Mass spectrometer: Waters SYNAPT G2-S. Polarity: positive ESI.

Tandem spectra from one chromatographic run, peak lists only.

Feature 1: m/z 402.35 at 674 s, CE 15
<mzs>84.07 85.02 86.02 87.03 129.07 144.09 145.10 240.24 258.25 283.26 341.27 342.27 343.28 402.35</mzs>
<intensities>16 472 130 30 12 94 47 20 13 34 25 124 65 999</intensities>

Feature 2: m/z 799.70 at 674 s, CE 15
<mzs>341.27 400.35 401.35 402.35 799.71</mzs>
<intensities>25 999 227 31 28</intensities>

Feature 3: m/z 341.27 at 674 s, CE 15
<mzs>55.05 72.65 81.06 85.02 86.02 87.03 97.10 107.08 109.25 110.37 221.11 238.12 239.38 303.15 319.81 334.40</mzs>
<intensities>38 28 31 999 27 50 84 50 48 25 20 25 30 28 33 44</intensities>

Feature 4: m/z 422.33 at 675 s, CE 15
<mzs>66.64 100.11 107.00 122.08 125.01 127.00 128.06 166.07 204.82 294.00 306.17 317.60 337.18 357.58 361.25 363.25 364.25 364.26 365.25 365.26 403.19 422.33</mzs>
<intensities>59 90 73 35 31 50 56 36 29 31 39 44 43 29 32 999 186 50 38 47 51 68</intensities>

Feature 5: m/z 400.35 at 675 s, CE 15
<mzs>81.06 84.07 85.02 86.02 95.08 109.09 144.10 239.23 257.24 341.27 342.27 400.35 400.40 400.43 400.48</mzs>
<intensities>6 10 273 10 10 7 70 16 8 140 25 999 7 45 12</intensities>

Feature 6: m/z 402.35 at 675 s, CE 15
<mzs>81.06 84.07 85.02 86.02 87.03 95.08 124.11 144.10 145.10 240.24 283.26 341.27 342.27 343.28 402.35</mzs>
<intensities>19 21 451 138 30 17 16 112 35 18 60 19 201 58 999</intensities>

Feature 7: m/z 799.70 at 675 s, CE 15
<mzs>85.02 341.27 400.35 401.35 402.35 799.70</mzs>
<intensities>21 24 999 233 43 30</intensities>

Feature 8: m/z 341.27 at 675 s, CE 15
<mzs>67.05 71.08 84.23 85.02 85.08 85.37 106.08 137.12 138.27 183.06 192.05 215.19 221.23 223.05 236.85 240.88 243.03 258.25</mzs>
<intensities>99 38 35 999 113 35 35 38 47 118 66 149 102 123 68 38 52 102</intensities>

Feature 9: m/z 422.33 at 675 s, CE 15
<mzs>113.05 144.09 158.10 162.09 341.07 363.25 364.25 364.68 365.26 422.29 422.33</mzs>
<intensities>28 25 35 37 20 999 190 30 31 34 122</intensities>

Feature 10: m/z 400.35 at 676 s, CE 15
<mzs>84.07 85.02 86.02 95.08 109.09 144.10 239.23 257.24 341.27 342.27 400.35 400.43 400.48</mzs>
<intensities>8 232 10 11 6 59 12 6 112 23 999 36 6</intensities>

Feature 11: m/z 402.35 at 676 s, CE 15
<mzs>85.02 86.02 87.03 95.08 129.07 144.10 145.10 258.25 283.26 284.26 341.27 342.27 343.27 402.35</mzs>
<intensities>479 126 13 20 20 77 44 20 28 14 42 188 57 999</intensities>

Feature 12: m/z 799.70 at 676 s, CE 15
<mzs>85.02 341.27 400.35 401.35 402.35 799.70</mzs>
<intensities>27 35 999 253 34 25</intensities>

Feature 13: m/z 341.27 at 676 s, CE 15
<mzs>71.08 77.76 78.65 84.07 84.98 85.02 86.02 119.06 128.77 155.07 164.87 170.01 176.31 178.07 179.03 184.17 201.18 209.12 213.89 251.44 271.73 325.22</mzs>
<intensities>83 30 71 160 34 999 126 56 61 39 53 36 39 69 75 83 126 87 49 71 59 97</intensities>

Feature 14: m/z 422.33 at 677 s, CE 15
<mzs>100.10 145.06 147.60 163.11 166.08 167.12 240.08 271.94 275.50 295.19 309.18 311.65 324.12 342.12 351.45 363.25 364.26 365.25 369.18 373.62 399.39 412.30</mzs>
<intensities>72 90 30 44 44 28 94 48 35 100 32 28 41 26 56 999 258 105 52 32 51 25</intensities>

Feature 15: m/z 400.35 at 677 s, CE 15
<mzs>84.07 85.02 86.02 95.08 129.07 144.10 239.23 341.27 342.27 400.35 400.43</mzs>
<intensities>7 200 9 9 6 48 10 101 20 999 29</intensities>

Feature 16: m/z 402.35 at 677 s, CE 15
<mzs>84.07 85.02 86.02 95.08 109.09 144.09 144.10 146.10 239.24 283.26 341.27 342.27 343.27 343.28 343.28 402.35</mzs>
<intensities>29 451 125 36 13 37 27 16 15 96 15 160 31 51 17 999</intensities>

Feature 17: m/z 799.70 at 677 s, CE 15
<mzs>85.02 374.66 400.35 401.35 402.35 799.70</mzs>
<intensities>22 26 999 243 66 33</intensities>

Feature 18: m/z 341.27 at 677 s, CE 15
<mzs>61.89 85.02 85.67 86.20 103.07 115.05 116.81 154.13 196.11 201.18 209.83 213.03 214.82 230.24 238.12 239.24 242.61 270.51 285.21 325.21 328.23</mzs>
<intensities>261 999 104 194 124 268 104 194 358 209 201 142 246 268 246 313 283 343 350 142 373</intensities>

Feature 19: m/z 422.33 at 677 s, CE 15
<mzs>72.04 100.11 109.98 127.00 186.92 208.80 220.17 263.11 265.95 270.24 284.55 295.19 303.99 304.26 328.02 333.24 342.27 363.25 364.26 422.33</mzs>
<intensities>82 97 151 160 76 88 170 135 192 98 57 50 101 126 148 132 44 999 365 50</intensities>

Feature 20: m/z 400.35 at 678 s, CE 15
<mzs>84.07 85.02 86.02 95.08 144.10 239.23 341.27 342.27 400.35 400.43</mzs>
<intensities>8 162 8 6 38 13 76 19 999 22</intensities>

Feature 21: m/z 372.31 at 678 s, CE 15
<mzs>85.02 95.08 99.03 111.11 119.08 120.08 138.99 144.09 145.10 179.02 188.32 195.03 197.04 199.09 219.06 237.07 254.72 265.05 283.27 372.12 372.31 372.35</mzs>
<intensities>687 43 108 80 106 39 77 57 44 116 41 75 62 43 113 74 38 42 43 55 999 88</intensities>

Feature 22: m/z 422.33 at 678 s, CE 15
<mzs>100.10 104.61 108.46 144.10 155.58 171.16 208.02 218.71 241.31 253.77 255.12 260.85 302.37 360.58 363.25 364.02 364.25 364.26 367.63 375.78 398.49 418.70</mzs>
<intensities>117 58 50 65 79 54 50 79 50 98 75 60 81 67 999 77 56 59 92 90 83 54</intensities>

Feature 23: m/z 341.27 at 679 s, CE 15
<mzs>85.02 87.03 127.00 127.05 144.10 148.54 156.36 156.81 183.91 253.91 260.07 266.27 268.18 279.03 285.20 287.12 295.07 301.11 323.54 334.99 338.58 341.27</mzs>
<intensities>512 454 215 339 182 182 272 355 182 289 710 231 512 190 511 297 339 429 999 297 834 215</intensities>

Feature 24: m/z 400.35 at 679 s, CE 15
<mzs>85.02 86.02 144.10 239.23 341.27 342.27 400.35 400.43</mzs>
<intensities>143 7 30 13 66 15 999 16</intensities>

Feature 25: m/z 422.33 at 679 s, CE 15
<mzs>55.04 58.46 183.49 189.88 194.85 216.10 314.10 348.46 363.25 363.26 364.26 381.23 385.18 409.73</mzs>
<intensities>999 232 314 314 87 163 221 87 744 151 674 349 87 105</intensities>

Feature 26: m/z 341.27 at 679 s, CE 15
<mzs>85.02 96.92 97.06 105.11 109.09 113.05 144.09 147.10 149.99 165.06 216.79 228.12 242.88 275.15 285.21 303.13 341.19 341.21 341.24</mzs>
<intensities>999 173 194 309 110 104 99 125 246 105 152 94 105 110 251 141 188 131 105</intensities>

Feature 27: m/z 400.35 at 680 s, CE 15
<mzs>81.06 84.07 85.02 86.02 144.10 239.23 283.26 341.27 342.27 342.28 400.35</mzs>
<intensities>10 8 170 10 54 13 15 85 22 9 999</intensities>

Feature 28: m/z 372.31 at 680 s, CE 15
<mzs>75.02 85.02 86.03 144.10 151.07 179.03 197.04 216.90 237.07 256.20 269.39 283.26 284.27 297.09 313.23 313.24 324.26 352.49 357.17 372.31 372.33 372.35</mzs>
<intensities>156 387 63 108 100 422 84 94 76 100 71 999 419 61 65 111 66 107 128 908 137 260</intensities>

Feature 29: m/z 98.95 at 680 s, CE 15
<mzs>52.35</mzs>
<intensities>999</intensities>

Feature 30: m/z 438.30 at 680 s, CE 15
<mzs>95.08 130.80 143.05 170.12 181.03 195.14 212.35 228.80 231.08 245.10 263.79 295.19 330.60 339.80 345.60 347.15 367.97 396.23 422.88 426.24 438.19 438.21</mzs>
<intensities>351 370 407 555 367 999 666 370 426 629 296 426 426 333 833 407 684 647 296 703 814 407</intensities>
